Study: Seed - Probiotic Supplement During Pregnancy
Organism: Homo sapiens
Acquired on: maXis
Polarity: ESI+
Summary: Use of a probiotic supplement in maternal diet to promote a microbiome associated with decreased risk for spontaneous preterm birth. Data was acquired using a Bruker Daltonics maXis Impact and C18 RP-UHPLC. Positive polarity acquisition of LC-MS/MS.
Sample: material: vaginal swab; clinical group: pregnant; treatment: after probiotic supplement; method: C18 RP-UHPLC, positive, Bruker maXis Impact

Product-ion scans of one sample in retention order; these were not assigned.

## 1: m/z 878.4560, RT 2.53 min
> mz:878.458, i:100
> mz:371.156, i:4

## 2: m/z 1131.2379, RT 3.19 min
> mz:438.238, i:100
> mz:341.184, i:26
> mz:439.235, i:25
> mz:1076.065, i:20
> mz:1076.566, i:11
> mz:1075.569, i:10
> mz:244.131, i:9
> mz:734.390, i:6
> mz:1077.072, i:5
> mz:440.237, i:5

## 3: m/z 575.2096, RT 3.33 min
> mz:575.209, i:100
> mz:572.319, i:41
> mz:311.178, i:9
> mz:265.149, i:6
> mz:70.067, i:5
> mz:129.103, i:5
> mz:573.309, i:5
> mz:571.322, i:5
> mz:337.105, i:5
> mz:406.012, i:5

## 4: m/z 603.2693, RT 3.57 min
> mz:415.164, i:100
> mz:245.072, i:78
> mz:227.061, i:44
> mz:263.082, i:28
> mz:416.168, i:16
> mz:246.071, i:7
> mz:264.086, i:6
> mz:228.065, i:5
> mz:110.075, i:5
> mz:365.138, i:5

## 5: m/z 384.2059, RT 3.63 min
> mz:384.210, i:100
> mz:140.073, i:32
> mz:227.105, i:27

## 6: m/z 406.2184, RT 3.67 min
> mz:406.219, i:100
> mz:177.112, i:3
> mz:133.088, i:3
> mz:403.704, i:3
> mz:89.053, i:3
> mz:140.070, i:3
> mz:404.213, i:3

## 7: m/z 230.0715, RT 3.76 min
> mz:160.993, i:100
> mz:179.003, i:64
> mz:105.035, i:62
> mz:197.014, i:33
> mz:149.061, i:24
> mz:147.984, i:13
> mz:215.025, i:12
> mz:77.040, i:9
> mz:145.019, i:8
> mz:165.996, i:8

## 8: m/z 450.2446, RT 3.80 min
> mz:450.244, i:100
> mz:447.233, i:6
> mz:233.079, i:5

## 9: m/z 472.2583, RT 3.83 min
> mz:472.257, i:100
> mz:469.248, i:3
> mz:469.751, i:3
> mz:233.076, i:2
> mz:89.064, i:2
> mz:261.114, i:1
> mz:186.086, i:1
> mz:131.089, i:1

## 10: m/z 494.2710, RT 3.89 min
> mz:494.270, i:100
> mz:491.262, i:3
> mz:491.770, i:3
> mz:133.087, i:2

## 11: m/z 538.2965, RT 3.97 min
> mz:538.296, i:100
> mz:535.278, i:2
> mz:535.792, i:2
> mz:536.287, i:1
> mz:477.244, i:1
> mz:221.139, i:1

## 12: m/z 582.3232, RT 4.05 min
> mz:582.323, i:100
> mz:580.323, i:2
> mz:217.085, i:2
> mz:89.062, i:1
> mz:579.805, i:1
> mz:558.027, i:1

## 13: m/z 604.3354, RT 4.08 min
> mz:604.336, i:100
> mz:601.315, i:2
> mz:89.061, i:1
> mz:181.051, i:1
> mz:133.082, i:1
> mz:601.827, i:1
> mz:120.083, i:1
> mz:144.078, i:1

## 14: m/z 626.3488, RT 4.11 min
> mz:626.349, i:100
> mz:623.033, i:100
> mz:624.035, i:30
> mz:541.010, i:12
> mz:478.993, i:5
> mz:622.025, i:4
> mz:542.012, i:3
> mz:456.998, i:3
> mz:393.975, i:3
> mz:540.003, i:2

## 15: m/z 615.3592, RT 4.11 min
> mz:133.086, i:100
> mz:89.062, i:65
> mz:144.079, i:47
> mz:177.113, i:45
> mz:612.327, i:32
> mz:221.139, i:20
> mz:166.093, i:19
> mz:613.347, i:19
> mz:122.065, i:16

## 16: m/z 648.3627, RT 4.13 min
> mz:648.362, i:100
> mz:337.105, i:5
> mz:645.356, i:2
> mz:233.080, i:2
> mz:144.080, i:2
> mz:133.088, i:2
> mz:646.364, i:1
> mz:131.086, i:1
> mz:171.114, i:1
> mz:645.859, i:1

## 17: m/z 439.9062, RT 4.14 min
> mz:437.253, i:100
> mz:439.905, i:58
> mz:438.239, i:55
> mz:233.070, i:36
> mz:133.088, i:34
> mz:251.089, i:23
> mz:437.903, i:23

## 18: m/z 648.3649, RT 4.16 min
> mz:648.362, i:100
> mz:337.105, i:37
> mz:133.088, i:14
> mz:89.063, i:7
> mz:80.056, i:6
> mz:177.112, i:6
> mz:107.088, i:6
> mz:622.042, i:5
> mz:646.327, i:4
> mz:243.122, i:4

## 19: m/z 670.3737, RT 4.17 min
> mz:670.374, i:100
> mz:667.358, i:3
> mz:136.074, i:2
> mz:622.025, i:2
> mz:133.087, i:1
> mz:89.061, i:1
> mz:668.331, i:1
> mz:155.083, i:1

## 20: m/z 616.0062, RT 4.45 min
> mz:616.011, i:100
> mz:540.005, i:24
> mz:337.106, i:19
> mz:477.993, i:17
> mz:133.090, i:17
> mz:614.011, i:13
> mz:455.991, i:12
> mz:393.976, i:11
> mz:558.019, i:11
> mz:144.079, i:9

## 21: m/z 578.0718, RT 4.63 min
> mz:337.106, i:100
> mz:261.111, i:64
> mz:338.109, i:22
> mz:262.116, i:7
> mz:339.113, i:7
> mz:133.087, i:7
> mz:578.067, i:6
> mz:263.114, i:3
> mz:463.260, i:2
> mz:177.117, i:2

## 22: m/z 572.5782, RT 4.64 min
> mz:337.106, i:100
> mz:261.111, i:51
> mz:338.109, i:12
> mz:262.116, i:7
> mz:133.089, i:6
> mz:333.167, i:4
> mz:333.200, i:3
> mz:89.061, i:3
> mz:399.113, i:3
> mz:337.196, i:2

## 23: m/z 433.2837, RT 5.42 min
> mz:137.048, i:100
> mz:136.063, i:27
> mz:138.052, i:3
> mz:335.183, i:3
> mz:431.282, i:3
> mz:107.088, i:3

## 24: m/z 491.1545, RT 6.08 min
> mz:149.062, i:100
> mz:334.097, i:100
> mz:105.035, i:64
> mz:475.107, i:60
> mz:371.082, i:25
> mz:160.993, i:21
> mz:476.111, i:18
> mz:179.003, i:13
> mz:249.045, i:13
> mz:267.056, i:10

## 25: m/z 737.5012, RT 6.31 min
> mz:737.500, i:100
> mz:735.317, i:3
> mz:644.026, i:2
> mz:648.991, i:2

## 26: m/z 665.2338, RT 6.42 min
> mz:351.122, i:100
> mz:337.104, i:58
> mz:338.111, i:20
> mz:352.125, i:14
> mz:661.885, i:13
> mz:663.429, i:12
> mz:662.137, i:10
> mz:662.384, i:8
> mz:133.087, i:7
> mz:650.629, i:7

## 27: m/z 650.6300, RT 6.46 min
> mz:337.106, i:100
> mz:475.216, i:21
> mz:503.205, i:18
> mz:590.248, i:17
> mz:338.109, i:12
> mz:457.201, i:11
> mz:650.629, i:10
> mz:493.229, i:7
> mz:339.290, i:5

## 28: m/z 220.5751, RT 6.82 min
> mz:160.993, i:100
> mz:105.036, i:85
> mz:179.005, i:66
> mz:197.014, i:31
> mz:77.042, i:9
> mz:147.987, i:8
> mz:184.007, i:7
> mz:106.041, i:7
> mz:165.997, i:6
> mz:215.020, i:6

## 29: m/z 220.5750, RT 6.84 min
> mz:105.035, i:100
> mz:160.993, i:84
> mz:179.005, i:62
> mz:197.014, i:27
> mz:147.986, i:23
> mz:165.996, i:15
> mz:215.024, i:10
> mz:77.039, i:9
> mz:95.051, i:7
> mz:117.004, i:6

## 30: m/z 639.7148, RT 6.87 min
> mz:639.711, i:100
> mz:637.703, i:8
> mz:637.371, i:7
> mz:638.041, i:5
> mz:177.116, i:3
> mz:133.087, i:3
> mz:365.141, i:2
> mz:89.062, i:2
> mz:595.347, i:2
> mz:121.067, i:1

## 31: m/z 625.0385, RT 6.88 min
> mz:622.032, i:100
> mz:625.036, i:23
> mz:623.035, i:21
> mz:540.010, i:12
> mz:477.993, i:5
> mz:558.020, i:4
> mz:475.998, i:3
> mz:455.992, i:2
> mz:393.976, i:2
> mz:541.012, i:2

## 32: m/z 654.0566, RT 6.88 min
> mz:654.051, i:100
> mz:652.382, i:5
> mz:652.046, i:5
> mz:133.089, i:4
> mz:610.023, i:3
> mz:610.355, i:3
> mz:365.139, i:3
> mz:89.062, i:2
> mz:177.114, i:2
> mz:610.692, i:1

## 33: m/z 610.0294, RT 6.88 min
> mz:610.025, i:100
> mz:608.019, i:7
> mz:608.354, i:5
> mz:133.088, i:4
> mz:451.235, i:2
> mz:121.068, i:2
> mz:89.062, i:2
> mz:166.092, i:2
> mz:247.210, i:1
> mz:177.114, i:1

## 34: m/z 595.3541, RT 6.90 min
> mz:595.352, i:100
> mz:593.347, i:8
> mz:593.679, i:6
> mz:133.089, i:3
> mz:89.062, i:3
> mz:451.234, i:2
> mz:177.115, i:2
> mz:247.209, i:2
> mz:551.323, i:1
> mz:121.066, i:1

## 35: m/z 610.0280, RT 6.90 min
> mz:610.026, i:100
> mz:608.023, i:6
> mz:608.354, i:6
> mz:133.089, i:3
> mz:566.003, i:2
> mz:89.062, i:2
> mz:144.078, i:2
> mz:566.333, i:1
> mz:451.232, i:1
> mz:177.114, i:1

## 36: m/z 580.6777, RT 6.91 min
> mz:580.676, i:100
> mz:578.669, i:8
> mz:579.005, i:7
> mz:133.089, i:3
> mz:407.208, i:2
> mz:89.062, i:2
> mz:578.367, i:2
> mz:451.235, i:2
> mz:247.210, i:1
> mz:578.872, i:1

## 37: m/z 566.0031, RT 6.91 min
> mz:566.000, i:100
> mz:563.995, i:11
> mz:564.330, i:10
> mz:133.088, i:6
> mz:89.062, i:3
> mz:177.114, i:2
> mz:451.234, i:2
> mz:121.067, i:2
> mz:247.209, i:2
> mz:407.208, i:1

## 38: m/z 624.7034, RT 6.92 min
> mz:622.032, i:100
> mz:623.035, i:19
> mz:540.009, i:12
> mz:624.702, i:9
> mz:477.993, i:5
> mz:558.020, i:4
> mz:393.976, i:3
> mz:475.998, i:3
> mz:455.989, i:2

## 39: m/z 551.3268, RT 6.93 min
> mz:551.326, i:100
> mz:549.320, i:13
> mz:549.655, i:10
> mz:89.062, i:3
> mz:133.090, i:3
> mz:407.208, i:2
> mz:177.115, i:2
> mz:121.067, i:2
> mz:495.263, i:2
> mz:451.230, i:2

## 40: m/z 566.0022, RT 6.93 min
> mz:566.001, i:100
> mz:563.996, i:13
> mz:564.329, i:9
> mz:133.089, i:4
> mz:89.062, i:2
> mz:407.209, i:2
> mz:121.067, i:2
> mz:521.973, i:1
> mz:247.210, i:1
> mz:144.080, i:1

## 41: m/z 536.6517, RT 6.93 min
> mz:536.650, i:100
> mz:534.643, i:18
> mz:534.977, i:15
> mz:89.062, i:5
> mz:133.088, i:3
> mz:121.067, i:3
> mz:534.343, i:3
> mz:247.211, i:3
> mz:177.114, i:2
> mz:534.846, i:2

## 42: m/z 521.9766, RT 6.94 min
> mz:521.974, i:100
> mz:519.968, i:20
> mz:520.302, i:14
> mz:133.089, i:4
> mz:121.067, i:3
> mz:89.062, i:3
> mz:233.072, i:3
> mz:407.208, i:3
> mz:339.291, i:2
> mz:177.115, i:2

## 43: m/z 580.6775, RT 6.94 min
> mz:580.675, i:100
> mz:578.669, i:12
> mz:579.005, i:8
> mz:536.984, i:8
> mz:578.366, i:7
> mz:536.649, i:5
> mz:89.061, i:4
> mz:133.088, i:4
> mz:578.869, i:3
> mz:537.320, i:3

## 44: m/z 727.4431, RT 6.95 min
> mz:727.441, i:100
> mz:133.089, i:2
> mz:247.211, i:1
> mz:89.063, i:1
> mz:177.116, i:1
> mz:724.433, i:1
> mz:291.236, i:1
> mz:724.935, i:1
> mz:124.084, i:1
> mz:121.068, i:1

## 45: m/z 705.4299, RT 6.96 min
> mz:705.428, i:100
> mz:133.089, i:3
> mz:89.062, i:1
> mz:247.210, i:1
> mz:177.116, i:1
> mz:702.420, i:1
> mz:702.919, i:1
> mz:291.237, i:1
> mz:121.068, i:1
> mz:124.083, i:1

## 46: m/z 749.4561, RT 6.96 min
> mz:749.454, i:100
> mz:133.089, i:2
> mz:746.947, i:1
> mz:177.115, i:1
> mz:746.446, i:1
> mz:89.063, i:1
> mz:247.209, i:1
> mz:683.416, i:1
> mz:291.238, i:1
> mz:747.454, i:1

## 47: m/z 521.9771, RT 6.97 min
> mz:521.974, i:100
> mz:519.969, i:26
> mz:520.305, i:15
> mz:339.295, i:10
> mz:121.068, i:5
> mz:233.075, i:5
> mz:519.382, i:4
> mz:441.242, i:4
> mz:89.062, i:3
> mz:518.372, i:3

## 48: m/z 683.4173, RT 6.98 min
> mz:683.416, i:100
> mz:133.089, i:1
> mz:680.409, i:1
> mz:680.908, i:1
> mz:89.062, i:1
> mz:247.210, i:1
> mz:121.068, i:1
> mz:177.116, i:1
> mz:681.413, i:1

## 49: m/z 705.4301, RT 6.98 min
> mz:705.429, i:100
> mz:133.089, i:2
> mz:702.416, i:1
> mz:702.922, i:1
> mz:177.115, i:1
> mz:291.236, i:1
> mz:639.391, i:1
> mz:89.063, i:1
> mz:639.890, i:1
> mz:247.210, i:1

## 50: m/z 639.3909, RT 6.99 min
> mz:639.389, i:100
> mz:636.382, i:2
> mz:133.089, i:2
> mz:636.884, i:1
> mz:121.068, i:1
> mz:89.062, i:1
> mz:596.337, i:1
> mz:177.116, i:1
> mz:247.208, i:1
> mz:291.236, i:1

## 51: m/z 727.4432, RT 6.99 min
> mz:727.442, i:100
> mz:661.404, i:2
> mz:661.905, i:2
> mz:133.089, i:2
> mz:724.932, i:1
> mz:89.063, i:1
> mz:724.435, i:1
> mz:291.238, i:1
> mz:247.210, i:1
> mz:684.391, i:1

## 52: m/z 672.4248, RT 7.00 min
> mz:639.390, i:100
> mz:639.892, i:73
> mz:640.393, i:33
> mz:647.373, i:17
> mz:669.391, i:17
> mz:133.090, i:15
> mz:647.874, i:11
> mz:407.209, i:10
> mz:247.211, i:9
> mz:451.235, i:9

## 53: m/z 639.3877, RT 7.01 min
> mz:639.387, i:100
> mz:636.379, i:2
> mz:636.879, i:1
> mz:133.089, i:1
> mz:121.067, i:1
> mz:89.062, i:1
> mz:247.210, i:1
> mz:637.382, i:1

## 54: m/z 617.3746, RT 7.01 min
> mz:617.373, i:100
> mz:540.011, i:3
> mz:614.368, i:2
> mz:614.869, i:2
> mz:477.994, i:1
> mz:558.020, i:1
> mz:133.089, i:1
> mz:476.000, i:1
> mz:455.991, i:1
> mz:89.062, i:1

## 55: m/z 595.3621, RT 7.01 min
> mz:595.360, i:100
> mz:592.349, i:2
> mz:592.852, i:1
> mz:133.088, i:1
> mz:121.068, i:1
> mz:89.062, i:1
> mz:247.209, i:1
> mz:593.354, i:1
> mz:552.308, i:1
> mz:177.116, i:1

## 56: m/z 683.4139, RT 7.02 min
> mz:683.413, i:100
> mz:133.090, i:2
> mz:89.062, i:1
> mz:617.378, i:1
> mz:680.402, i:1
> mz:121.068, i:1
> mz:680.907, i:1
> mz:681.407, i:1
> mz:291.236, i:1
> mz:177.115, i:1

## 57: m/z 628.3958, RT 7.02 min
> mz:595.361, i:100
> mz:595.863, i:56
> mz:596.365, i:31
> mz:133.089, i:18
> mz:603.341, i:14
> mz:625.367, i:12
> mz:624.869, i:11
> mz:233.072, i:11
> mz:247.206, i:10
> mz:603.844, i:9

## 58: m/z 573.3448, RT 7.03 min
> mz:573.344, i:100
> mz:570.336, i:2
> mz:570.834, i:1
> mz:133.088, i:1
> mz:121.066, i:1
> mz:89.061, i:1
> mz:247.206, i:1
> mz:571.339, i:1
> mz:530.291, i:1
> mz:102.070, i:1

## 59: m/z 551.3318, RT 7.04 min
> mz:551.331, i:100
> mz:548.323, i:2
> mz:548.822, i:1
> mz:121.066, i:1
> mz:133.088, i:1
> mz:549.327, i:1
> mz:488.260, i:1
> mz:89.062, i:1
> mz:177.115, i:1

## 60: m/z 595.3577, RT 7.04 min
> mz:595.358, i:100
> mz:592.351, i:2
> mz:592.850, i:2
> mz:133.087, i:1
> mz:593.354, i:1
> mz:89.062, i:1
> mz:247.210, i:1
> mz:532.285, i:1
> mz:121.067, i:1

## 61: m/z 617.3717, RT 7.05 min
> mz:617.370, i:100
> mz:540.009, i:18
> mz:477.992, i:9
> mz:558.021, i:6
> mz:475.996, i:5
> mz:615.030, i:5
> mz:614.697, i:4
> mz:393.975, i:3
> mz:615.362, i:3
> mz:415.976, i:3

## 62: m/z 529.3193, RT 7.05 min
> mz:529.318, i:100
> mz:526.813, i:2
> mz:526.306, i:2
> mz:133.088, i:1
> mz:527.317, i:1
> mz:121.067, i:1
> mz:89.062, i:1
> mz:466.249, i:1
> mz:247.208, i:1
> mz:466.746, i:1

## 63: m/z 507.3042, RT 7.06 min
> mz:507.303, i:100
> mz:504.296, i:3
> mz:504.799, i:3
> mz:121.067, i:2
> mz:505.295, i:2
> mz:287.153, i:1
> mz:243.120, i:1
> mz:247.206, i:1
> mz:165.093, i:1
> mz:331.174, i:1

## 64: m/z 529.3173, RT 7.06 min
> mz:529.318, i:100
> mz:526.814, i:3
> mz:526.311, i:2
> mz:527.318, i:1
> mz:526.644, i:1
> mz:133.087, i:1
> mz:121.065, i:1
> mz:177.115, i:1
> mz:466.247, i:1
> mz:233.075, i:1

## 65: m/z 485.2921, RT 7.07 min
> mz:485.291, i:100
> mz:482.282, i:5
> mz:482.779, i:3
> mz:121.067, i:3
> mz:375.198, i:2
> mz:199.096, i:2
> mz:147.084, i:2
> mz:315.180, i:1
> mz:89.063, i:1
> mz:233.071, i:1

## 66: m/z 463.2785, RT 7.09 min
> mz:463.278, i:100
> mz:460.272, i:8
> mz:460.764, i:6
> mz:243.121, i:5
> mz:199.096, i:5
> mz:271.152, i:4
> mz:379.161, i:4
> mz:375.204, i:4
> mz:287.148, i:3
> mz:415.180, i:3

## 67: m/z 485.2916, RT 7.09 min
> mz:485.290, i:100
> mz:483.283, i:4
> mz:482.783, i:3
> mz:199.096, i:3
> mz:287.143, i:3
> mz:189.047, i:3
> mz:248.212, i:2
> mz:419.232, i:2
> mz:342.313, i:2

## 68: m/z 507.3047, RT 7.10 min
> mz:507.303, i:100
> mz:505.292, i:6
> mz:504.803, i:5
> mz:121.067, i:4
> mz:133.088, i:3
> mz:71.087, i:2
> mz:504.285, i:2
> mz:397.171, i:2
> mz:93.071, i:2

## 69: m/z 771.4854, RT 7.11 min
> mz:771.486, i:100
> mz:734.951, i:1
> mz:734.444, i:1
> mz:735.458, i:1
> mz:133.090, i:1

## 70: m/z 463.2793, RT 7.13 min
> mz:433.194, i:100
> mz:379.164, i:82
> mz:397.172, i:64
> mz:415.185, i:61
> mz:434.198, i:28
> mz:451.203, i:26
> mz:416.189, i:18
> mz:380.164, i:13
> mz:435.191, i:13
> mz:398.178, i:11

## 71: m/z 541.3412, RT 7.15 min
> mz:541.345, i:100
> mz:433.201, i:2
> mz:538.338, i:2
> mz:538.841, i:1
> mz:539.317, i:1
> mz:539.643, i:1
> mz:133.084, i:1
> mz:89.062, i:1
> mz:379.166, i:1
> mz:507.308, i:1

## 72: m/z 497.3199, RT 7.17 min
> mz:497.319, i:100
> mz:397.180, i:3
> mz:433.193, i:3
> mz:494.820, i:3
> mz:494.312, i:3
> mz:415.178, i:2
> mz:89.061, i:2
> mz:133.088, i:2
> mz:451.211, i:2
> mz:385.178, i:1

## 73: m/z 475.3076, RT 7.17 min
> mz:473.345, i:100
> mz:475.306, i:87
> mz:89.062, i:3
> mz:472.793, i:3

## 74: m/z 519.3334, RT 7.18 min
> mz:519.333, i:100
> mz:517.373, i:45
> mz:516.328, i:5
> mz:385.183, i:1
> mz:516.824, i:1
> mz:133.089, i:1
> mz:454.169, i:1
> mz:233.072, i:1

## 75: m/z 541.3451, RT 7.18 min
> mz:541.346, i:100
> mz:538.334, i:3
> mz:538.838, i:2
> mz:133.088, i:2
> mz:539.316, i:1
> mz:177.115, i:1
> mz:407.203, i:1
> mz:144.078, i:1
> mz:539.645, i:1

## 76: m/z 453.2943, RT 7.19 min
> mz:453.294, i:100
> mz:450.288, i:6
> mz:385.178, i:4
> mz:133.087, i:4
> mz:450.786, i:3

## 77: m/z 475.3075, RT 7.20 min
> mz:475.306, i:100
> mz:473.347, i:42
> mz:472.798, i:5
> mz:472.298, i:4
> mz:339.221, i:2
> mz:133.089, i:2
> mz:397.179, i:1
> mz:131.090, i:1
> mz:89.061, i:1
> mz:357.230, i:1

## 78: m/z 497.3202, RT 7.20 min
> mz:497.320, i:100
> mz:494.308, i:5
> mz:494.815, i:3
> mz:415.182, i:2
> mz:495.314, i:2
> mz:133.088, i:2
> mz:89.060, i:2
> mz:311.255, i:1
> mz:397.169, i:1
> mz:164.990, i:1

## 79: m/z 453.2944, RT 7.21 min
> mz:453.293, i:100
> mz:450.784, i:7
> mz:450.283, i:5
> mz:385.181, i:3
> mz:339.221, i:3
> mz:321.214, i:2
> mz:133.088, i:2
> mz:89.062, i:2

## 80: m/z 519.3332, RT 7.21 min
> mz:519.332, i:100
> mz:517.375, i:15
> mz:516.321, i:2
> mz:516.823, i:1
> mz:516.366, i:1
> mz:339.222, i:1
> mz:385.183, i:1
> mz:133.085, i:1
> mz:475.307, i:1
> mz:184.078, i:1

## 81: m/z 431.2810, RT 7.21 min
> mz:431.280, i:100
> mz:429.320, i:61
> mz:428.772, i:8
> mz:428.263, i:7
> mz:339.223, i:7
> mz:337.184, i:6
> mz:89.062, i:6
> mz:277.096, i:5
> mz:233.072, i:5
> mz:355.198, i:4

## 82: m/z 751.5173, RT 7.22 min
> mz:751.517, i:100
> mz:749.498, i:1

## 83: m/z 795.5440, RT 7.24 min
> mz:795.543, i:100

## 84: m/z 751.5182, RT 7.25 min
> mz:751.518, i:100
> mz:749.500, i:1

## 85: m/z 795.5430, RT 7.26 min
> mz:795.543, i:100

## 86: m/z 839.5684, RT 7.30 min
> mz:839.570, i:100
> mz:837.553, i:1

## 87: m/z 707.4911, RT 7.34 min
> mz:707.491, i:100

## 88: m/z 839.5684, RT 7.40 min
> mz:839.569, i:100
> mz:837.545, i:1

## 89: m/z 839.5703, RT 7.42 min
> mz:839.570, i:100
> mz:838.558, i:1
> mz:839.389, i:1

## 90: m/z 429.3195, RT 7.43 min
> mz:429.319, i:100
> mz:90.977, i:6

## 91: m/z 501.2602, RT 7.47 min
> mz:501.258, i:100
> mz:215.047, i:22
> mz:445.199, i:20
> mz:371.125, i:17
> mz:399.192, i:14
> mz:427.186, i:12
> mz:498.326, i:8
> mz:446.199, i:6
> mz:401.207, i:6
> mz:345.144, i:6

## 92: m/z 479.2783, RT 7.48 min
> mz:219.008, i:100
> mz:137.002, i:40
> mz:220.013, i:13
> mz:477.322, i:13
> mz:237.017, i:11
> mz:191.014, i:11
> mz:200.995, i:11
> mz:476.310, i:10
> mz:476.815, i:10
> mz:275.069, i:10

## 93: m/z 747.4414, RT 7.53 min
> mz:445.234, i:100
> mz:446.237, i:24
> mz:389.173, i:8
> mz:447.239, i:6
> mz:315.100, i:5
> mz:184.076, i:3
> mz:371.156, i:3
> mz:390.183, i:3
> mz:183.213, i:2
> mz:133.088, i:2

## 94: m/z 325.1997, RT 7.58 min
> mz:186.223, i:100
> mz:325.197, i:28
> mz:187.227, i:15

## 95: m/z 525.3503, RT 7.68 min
> mz:525.352, i:100
> mz:339.293, i:15
> mz:340.293, i:7
> mz:177.114, i:4
> mz:113.135, i:3
> mz:319.194, i:3
> mz:133.086, i:3

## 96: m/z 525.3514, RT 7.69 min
> mz:525.350, i:100
> mz:339.292, i:15
> mz:95.088, i:4
> mz:97.103, i:4
> mz:522.593, i:3

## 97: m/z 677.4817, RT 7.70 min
> mz:677.480, i:100
> mz:365.137, i:4
> mz:184.076, i:4
> mz:535.510, i:2
> mz:337.103, i:2

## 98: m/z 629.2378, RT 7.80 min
> mz:629.234, i:100
> mz:261.109, i:38
> mz:409.128, i:29
> mz:507.206, i:20
> mz:262.115, i:9
> mz:410.129, i:7
> mz:626.338, i:7
> mz:189.019, i:5
> mz:243.098, i:4
> mz:298.900, i:4

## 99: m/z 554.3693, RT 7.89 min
> mz:554.374, i:100
> mz:551.627, i:11
> mz:551.359, i:5
> mz:510.285, i:5

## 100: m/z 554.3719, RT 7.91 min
> mz:554.374, i:100
> mz:551.631, i:5
> mz:552.641, i:3
